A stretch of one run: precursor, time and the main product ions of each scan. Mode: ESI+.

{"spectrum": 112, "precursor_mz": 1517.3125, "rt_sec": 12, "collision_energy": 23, "mz": [1246.060, 1344.005, 235.956, 645.612, 310.260, 1091.445, 767.416, 333.698, 162.686, 303.325, 870.332, 486.376, 944.461, 594.325, 1327.128, 762.309, 201.982, 195.585], "intensity": [999, 973, 860, 840, 825, 821, 816, 791, 789, 788, 777, 776, 770, 767, 754, 754, 681, 665]}

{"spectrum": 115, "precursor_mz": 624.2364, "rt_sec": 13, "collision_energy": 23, "mz": [221.085, 239.095, 101.953, 469.481], "intensity": [999, 607, 589, 571]}

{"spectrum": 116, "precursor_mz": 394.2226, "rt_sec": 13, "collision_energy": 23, "mz": [165.352, 119.125, 186.370, 62.491, 132.757, 207.827, 329.458, 169.416, 69.301, 165.559, 73.725], "intensity": [999, 915, 894, 854, 838, 838, 826, 807, 796, 796, 778]}

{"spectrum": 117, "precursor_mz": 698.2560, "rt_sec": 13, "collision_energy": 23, "mz": [295.102, 202.089, 239.095, 299.062, 369.122, 88.978, 440.418, 571.591, 590.652, 200.970, 156.041, 139.829, 223.157, 342.354, 377.396, 339.131, 101.037], "intensity": [999, 926, 865, 576, 565, 537, 535, 507, 485, 456, 453, 442, 440, 439, 436, 419, 411]}

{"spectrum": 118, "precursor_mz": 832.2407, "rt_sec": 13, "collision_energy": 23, "mz": [355.070, 299.062, 281.052, 221.084, 239.095, 359.028, 429.089, 88.978, 303.929, 755.528, 163.952, 89.878, 658.079, 240.887], "intensity": [999, 251, 174, 173, 152, 105, 100, 91, 88, 87, 86, 84, 79, 72]}

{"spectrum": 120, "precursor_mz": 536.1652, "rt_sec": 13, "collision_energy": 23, "mz": [299.061, 503.107, 202.089, 415.037, 281.051, 173.155, 359.029, 454.776, 269.095, 244.072, 367.315, 533.998], "intensity": [999, 506, 369, 276, 232, 206, 205, 193, 184, 183, 182, 181]}

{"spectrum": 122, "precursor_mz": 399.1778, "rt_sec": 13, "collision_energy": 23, "mz": [399.178, 202.066, 143.030, 96.074], "intensity": [999, 52, 28, 27]}

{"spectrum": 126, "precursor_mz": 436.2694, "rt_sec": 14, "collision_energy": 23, "mz": [209.975, 202.188, 138.958, 121.143, 70.900], "intensity": [999, 948, 902, 899, 892]}

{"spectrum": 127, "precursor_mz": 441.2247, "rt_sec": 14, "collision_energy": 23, "mz": [441.224, 163.937, 403.655], "intensity": [999, 44, 40]}

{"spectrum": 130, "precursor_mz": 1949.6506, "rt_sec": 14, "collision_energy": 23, "mz": [964.320, 853.051, 160.731, 1443.775], "intensity": [999, 965, 930, 890]}

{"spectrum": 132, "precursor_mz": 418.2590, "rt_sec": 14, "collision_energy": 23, "mz": [284.689, 141.119, 50.079, 130.028, 367.231, 367.763, 94.878], "intensity": [999, 894, 854, 809, 805, 787, 766]}

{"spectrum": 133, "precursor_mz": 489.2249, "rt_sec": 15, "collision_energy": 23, "mz": [489.225, 196.044, 85.108, 75.997, 149.117], "intensity": [999, 78, 76, 73, 72]}

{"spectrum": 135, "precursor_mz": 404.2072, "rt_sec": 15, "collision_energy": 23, "mz": [294.214, 183.788, 136.992, 174.784, 115.023, 270.218, 51.954], "intensity": [999, 995, 959, 927, 903, 826, 800]}

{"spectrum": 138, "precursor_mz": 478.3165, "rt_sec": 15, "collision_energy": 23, "mz": [258.928, 350.131, 265.722, 155.872, 211.954, 92.897], "intensity": [999, 982, 965, 924, 857, 829]}

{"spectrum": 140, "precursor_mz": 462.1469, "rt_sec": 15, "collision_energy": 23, "mz": [179.502, 214.599, 71.704, 100.212, 53.111, 61.310], "intensity": [999, 968, 930, 907, 899, 753]}

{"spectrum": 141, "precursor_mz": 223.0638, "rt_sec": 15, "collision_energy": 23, "mz": [223.063, 88.998, 54.979, 196.814, 155.203, 155.930, 189.929, 199.168, 100.052, 69.082, 53.894], "intensity": [999, 135, 132, 126, 125, 124, 121, 116, 115, 115, 111]}

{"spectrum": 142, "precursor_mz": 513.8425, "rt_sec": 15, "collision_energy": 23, "mz": [354.374, 67.089, 61.893, 296.823, 145.180, 56.895, 102.063, 292.195, 266.133], "intensity": [999, 891, 875, 872, 852, 833, 827, 827, 822]}

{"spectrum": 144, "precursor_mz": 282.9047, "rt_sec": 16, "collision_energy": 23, "mz": [202.066, 61.054, 155.102, 74.874, 85.024], "intensity": [999, 574, 558, 549, 507]}

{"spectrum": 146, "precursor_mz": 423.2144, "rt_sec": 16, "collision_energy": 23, "mz": [423.213, 128.147, 205.970, 253.949], "intensity": [999, 94, 71, 66]}

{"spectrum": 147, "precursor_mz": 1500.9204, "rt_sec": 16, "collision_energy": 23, "mz": [1425.012, 1082.533, 1123.031, 342.655, 181.287, 280.534], "intensity": [999, 957, 946, 805, 788, 716]}

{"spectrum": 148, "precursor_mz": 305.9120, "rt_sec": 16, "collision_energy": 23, "mz": [288.526, 50.939, 289.455, 91.510, 111.587, 55.992, 64.525, 61.535, 64.066, 69.394, 268.568], "intensity": [999, 935, 855, 850, 843, 823, 822, 774, 752, 746, 734]}

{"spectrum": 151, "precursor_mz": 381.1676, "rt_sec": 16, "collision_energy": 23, "mz": [381.167, 269.339, 88.963, 295.840, 222.747, 193.106, 331.989, 303.935, 108.034, 139.076], "intensity": [999, 75, 62, 61, 60, 60, 58, 57, 56, 51]}

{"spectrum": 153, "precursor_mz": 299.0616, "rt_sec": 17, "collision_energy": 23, "mz": [299.062, 205.201, 69.935, 99.852, 69.027], "intensity": [999, 899, 834, 754, 696]}

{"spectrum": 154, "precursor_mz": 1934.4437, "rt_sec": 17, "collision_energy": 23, "mz": [202.089, 295.889, 227.210, 1848.052, 957.796, 666.591, 377.852, 795.164, 165.860, 317.803, 255.311, 204.384], "intensity": [999, 655, 655, 636, 633, 601, 580, 571, 551, 549, 532, 500]}

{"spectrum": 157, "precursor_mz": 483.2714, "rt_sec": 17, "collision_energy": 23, "mz": [416.652, 57.963, 93.867, 86.115, 141.976, 148.927], "intensity": [999, 987, 980, 963, 855, 841]}

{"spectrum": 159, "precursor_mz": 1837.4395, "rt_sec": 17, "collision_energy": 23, "mz": [1571.123, 1469.197, 336.582, 490.323, 953.253, 1317.775, 151.621, 189.539, 208.786, 299.561], "intensity": [999, 959, 884, 857, 856, 856, 805, 800, 728, 701]}

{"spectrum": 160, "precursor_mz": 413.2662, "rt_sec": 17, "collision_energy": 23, "mz": [413.268, 326.776, 62.920, 268.943, 51.075, 65.970], "intensity": [999, 222, 207, 204, 183, 174]}

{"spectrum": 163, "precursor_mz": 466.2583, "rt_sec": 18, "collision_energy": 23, "mz": [168.156, 273.232, 180.955, 311.301, 279.786], "intensity": [999, 980, 974, 967, 853]}

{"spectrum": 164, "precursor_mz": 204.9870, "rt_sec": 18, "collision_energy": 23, "mz": [204.987, 88.978, 121.016, 75.936, 56.059, 180.070], "intensity": [999, 227, 123, 122, 119, 113]}

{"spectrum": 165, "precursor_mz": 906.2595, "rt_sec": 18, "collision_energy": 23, "mz": [355.071, 202.089, 747.848, 661.437, 132.935, 188.038], "intensity": [999, 705, 601, 496, 470, 448]}

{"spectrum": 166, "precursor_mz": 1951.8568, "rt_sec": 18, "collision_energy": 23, "mz": [767.915, 899.142, 252.343, 162.317, 960.057, 157.240, 182.086, 1021.937, 172.305, 199.539], "intensity": [999, 962, 917, 884, 865, 854, 845, 826, 786, 786]}

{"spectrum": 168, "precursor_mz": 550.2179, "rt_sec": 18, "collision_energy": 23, "mz": [351.968, 183.025, 233.215, 103.050], "intensity": [999, 984, 974, 879]}

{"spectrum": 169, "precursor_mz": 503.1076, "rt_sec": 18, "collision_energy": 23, "mz": [299.062, 415.037, 359.029, 149.045, 281.052, 503.110, 300.374, 169.099, 167.055, 410.224, 349.955, 203.140, 135.880], "intensity": [999, 959, 427, 409, 324, 319, 302, 302, 298, 285, 277, 272, 257]}

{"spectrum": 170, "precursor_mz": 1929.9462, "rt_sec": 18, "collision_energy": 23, "mz": [238.133, 189.215, 189.225, 223.461, 323.718, 201.695, 154.370], "intensity": [999, 879, 859, 837, 832, 801, 800]}

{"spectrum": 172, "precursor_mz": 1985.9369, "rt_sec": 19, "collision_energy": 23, "mz": [1135.815, 328.973, 312.314, 305.745, 1614.066, 1419.098, 1163.850, 167.858, 227.892, 254.443, 350.108, 191.930], "intensity": [999, 887, 850, 845, 838, 833, 792, 777, 769, 744, 707, 689]}

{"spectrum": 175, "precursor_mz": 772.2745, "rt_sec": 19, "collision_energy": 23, "mz": [367.115, 580.851, 405.738, 321.690, 146.940, 190.094, 757.128, 562.856, 167.872], "intensity": [999, 958, 934, 908, 885, 881, 873, 861, 819]}

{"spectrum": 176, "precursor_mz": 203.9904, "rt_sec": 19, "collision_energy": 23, "mz": [203.990, 51.998, 94.115, 70.965, 122.934], "intensity": [999, 149, 142, 141, 135]}

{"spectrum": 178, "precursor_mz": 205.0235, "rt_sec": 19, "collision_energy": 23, "mz": [205.023, 202.066, 88.978, 51.038, 130.092], "intensity": [999, 218, 154, 100, 99]}

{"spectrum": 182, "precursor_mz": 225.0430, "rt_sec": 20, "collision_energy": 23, "mz": [225.043, 66.048], "intensity": [999, 389]}

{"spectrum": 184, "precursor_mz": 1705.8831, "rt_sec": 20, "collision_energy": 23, "mz": [1552.153, 262.678, 320.274, 319.063, 500.999, 391.215, 395.788, 199.255, 445.037, 220.204], "intensity": [999, 896, 890, 858, 856, 851, 831, 808, 771, 758]}

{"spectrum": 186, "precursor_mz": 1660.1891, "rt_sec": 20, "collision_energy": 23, "mz": [1303.337, 1399.604, 1587.666, 1053.133, 368.518, 227.770, 310.245, 240.646, 353.416, 272.341, 464.664], "intensity": [999, 956, 926, 924, 911, 799, 768, 750, 741, 739, 733]}

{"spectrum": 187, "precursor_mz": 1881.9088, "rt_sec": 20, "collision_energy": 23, "mz": [154.151, 679.308, 1381.903, 332.525, 1038.837, 218.956, 303.697, 241.355, 259.297, 217.722], "intensity": [999, 883, 869, 792, 779, 731, 704, 692, 675, 670]}

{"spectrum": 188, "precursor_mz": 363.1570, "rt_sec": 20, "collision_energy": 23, "mz": [363.157, 233.054, 118.870, 65.058, 330.928], "intensity": [999, 399, 225, 215, 212]}

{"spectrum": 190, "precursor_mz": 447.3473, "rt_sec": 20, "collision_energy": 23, "mz": [174.975, 335.831, 68.946, 178.869, 70.045], "intensity": [999, 835, 825, 769, 724]}

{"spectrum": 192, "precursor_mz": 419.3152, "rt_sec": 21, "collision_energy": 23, "mz": [63.087, 151.057, 165.096, 162.923, 409.005], "intensity": [999, 945, 868, 845, 832]}

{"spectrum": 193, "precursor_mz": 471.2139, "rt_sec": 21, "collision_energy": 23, "mz": [471.216, 77.878, 98.119, 313.829], "intensity": [999, 193, 188, 179]}

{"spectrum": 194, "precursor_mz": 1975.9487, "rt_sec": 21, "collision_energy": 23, "mz": [1148.309, 1781.004, 624.672, 417.657, 1442.797, 993.536, 1226.945, 790.831], "intensity": [999, 992, 913, 898, 888, 872, 858, 804]}

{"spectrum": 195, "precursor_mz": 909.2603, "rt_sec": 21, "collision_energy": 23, "mz": [187.418, 115.383, 221.909, 660.811, 183.440, 187.747, 142.147], "intensity": [999, 963, 951, 951, 906, 899, 897]}

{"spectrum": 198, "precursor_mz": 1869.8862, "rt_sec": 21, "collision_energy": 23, "mz": [704.977, 346.996, 182.264, 154.881, 174.174, 169.928, 383.999, 371.380], "intensity": [999, 973, 878, 872, 836, 829, 785, 755]}

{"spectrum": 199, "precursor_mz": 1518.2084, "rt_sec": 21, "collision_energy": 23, "mz": [273.681, 227.492, 162.859, 175.514], "intensity": [999, 945, 917, 878]}

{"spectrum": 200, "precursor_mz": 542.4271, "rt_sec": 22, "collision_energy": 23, "mz": [426.743, 179.463, 74.234, 71.247, 93.442, 147.399, 85.525, 77.498, 403.646, 248.236], "intensity": [999, 966, 954, 924, 921, 875, 869, 834, 830, 795]}

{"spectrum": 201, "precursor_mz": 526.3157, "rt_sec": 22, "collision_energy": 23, "mz": [401.226, 105.040, 460.969, 458.302], "intensity": [999, 971, 969, 949]}

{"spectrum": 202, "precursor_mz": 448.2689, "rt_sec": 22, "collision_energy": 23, "mz": [67.027, 180.178, 112.149, 236.066], "intensity": [999, 986, 961, 840]}

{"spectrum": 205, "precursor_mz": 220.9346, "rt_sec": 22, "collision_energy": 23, "mz": [90.977, 205.130, 136.125, 128.902], "intensity": [999, 292, 268, 228]}

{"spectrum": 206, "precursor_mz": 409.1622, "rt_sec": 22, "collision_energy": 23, "mz": [409.161, 91.000, 101.080, 320.051, 309.350, 278.347, 313.731], "intensity": [999, 370, 346, 345, 328, 307, 306]}

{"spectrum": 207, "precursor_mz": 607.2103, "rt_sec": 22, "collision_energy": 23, "mz": [187.066, 454.388, 307.684, 221.084, 376.941, 64.882, 201.089], "intensity": [999, 903, 794, 783, 739, 732, 724]}

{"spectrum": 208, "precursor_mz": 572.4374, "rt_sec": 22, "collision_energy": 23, "mz": [289.040, 168.916, 258.188, 123.047, 168.091, 458.190, 124.994], "intensity": [999, 977, 969, 911, 891, 864, 838]}

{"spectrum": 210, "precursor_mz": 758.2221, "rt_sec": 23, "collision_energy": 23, "mz": [299.062, 429.089, 503.107, 415.036, 359.028, 355.070, 281.051, 239.095, 167.056, 221.085, 149.045, 295.103, 758.223, 107.967, 239.988, 488.477, 722.899, 299.040], "intensity": [999, 645, 564, 413, 369, 350, 280, 201, 113, 104, 87, 74, 65, 56, 46, 43, 41, 40]}

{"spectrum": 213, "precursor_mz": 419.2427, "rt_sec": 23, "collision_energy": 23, "mz": [67.841, 282.907, 62.052, 90.499, 91.057, 148.774, 57.568, 158.284, 89.323, 114.668, 270.454, 79.228, 106.723, 120.420, 101.712, 157.426], "intensity": [999, 811, 791, 779, 752, 738, 723, 717, 715, 712, 708, 699, 686, 668, 667, 605]}

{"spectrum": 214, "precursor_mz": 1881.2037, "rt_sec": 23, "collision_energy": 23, "mz": [202.089, 1275.527, 157.802, 1597.856, 174.041, 750.529, 162.026, 158.804, 546.077, 207.828], "intensity": [999, 754, 670, 651, 587, 576, 549, 545, 526, 493]}

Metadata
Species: Homo sapiens
MS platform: Thermo Orbitrap Exploris 240
Preparation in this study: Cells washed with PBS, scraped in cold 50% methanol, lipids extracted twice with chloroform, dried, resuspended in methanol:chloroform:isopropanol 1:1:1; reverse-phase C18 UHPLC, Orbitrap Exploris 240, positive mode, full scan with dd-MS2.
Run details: treatment: mock infection; material: cultured fibroblast cells; strain: HFF-hTERT fibroblasts; time: 72 hours post infection; chromatography: Reversed phase; Phenomenex Kinetex C18 (100 x 2.1mm,2.6um)
Title: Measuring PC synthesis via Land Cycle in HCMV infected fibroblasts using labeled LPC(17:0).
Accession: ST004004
